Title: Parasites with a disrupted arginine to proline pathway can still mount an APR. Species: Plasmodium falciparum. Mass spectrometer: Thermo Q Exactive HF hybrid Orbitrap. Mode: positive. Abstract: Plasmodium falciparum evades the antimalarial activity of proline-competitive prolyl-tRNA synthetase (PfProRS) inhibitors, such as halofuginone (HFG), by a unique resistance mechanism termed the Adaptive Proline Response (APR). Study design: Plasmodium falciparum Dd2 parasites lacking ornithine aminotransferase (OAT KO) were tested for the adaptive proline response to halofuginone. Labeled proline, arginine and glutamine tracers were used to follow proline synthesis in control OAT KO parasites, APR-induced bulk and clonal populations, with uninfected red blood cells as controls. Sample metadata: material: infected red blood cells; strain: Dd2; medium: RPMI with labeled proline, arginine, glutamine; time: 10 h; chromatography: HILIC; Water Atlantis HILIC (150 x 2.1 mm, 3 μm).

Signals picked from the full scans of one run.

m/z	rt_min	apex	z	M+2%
339.288	5.03	1.9e6	1	-
165.113	5.03	7.0e5	-	-
337.273	5.03	5.6e5	1	-
173.021	5.03	4.8e5	-	-
98.984	5.03	3.8e5	-	-
282.278	5.03	3.5e5	1	-
720.553	5.03	3.3e5	1	-
549.487	5.04	1.5e6	1	5
597.487	5.04	1.1e6	1	-
786.526	5.04	3.8e5	-	-
313.273	5.04	3.8e5	1	-
797.530	5.04	3.5e5	1	-
587.503	5.04	3.3e5	1	-
625.517	5.04	2.9e6	1	-
749.530	5.04	2.2e6	1	-
775.546	5.04	2.1e6	1	-
573.487	5.04	2.0e6	1	-
764.541	5.04	1.9e6	-	-
627.534	5.04	1.7e6	1	-
788.542	5.04	1.5e6	1	-
591.534	5.04	1.2e6	1	9
589.518	5.04	1.2e6	1	-
773.531	5.04	1.1e6	1	-
794.590	5.04	1.0e6	1	12
623.502	5.04	1.0e6	1	-
747.516	5.04	9.9e5	1	-
563.502	5.04	9.1e5	1	9
651.533	5.04	9.0e5	1	-
771.514	5.04	8.7e5	1	-
692.521	5.04	7.9e5	1	-
762.526	5.04	5.1e5	1	-
690.505	5.04	3.9e5	1	-
769.499	5.05	3.3e5	1	-
493.292	5.05	3.3e5	1	-
790.557	5.05	2.6e6	1	-
718.537	5.05	5.4e5	-	-
777.563	5.05	4.6e5	1	31
765.545	5.05	8.0e5	-	-
653.550	5.05	5.6e5	-	-
493.388	5.07	8.9e5	1	-
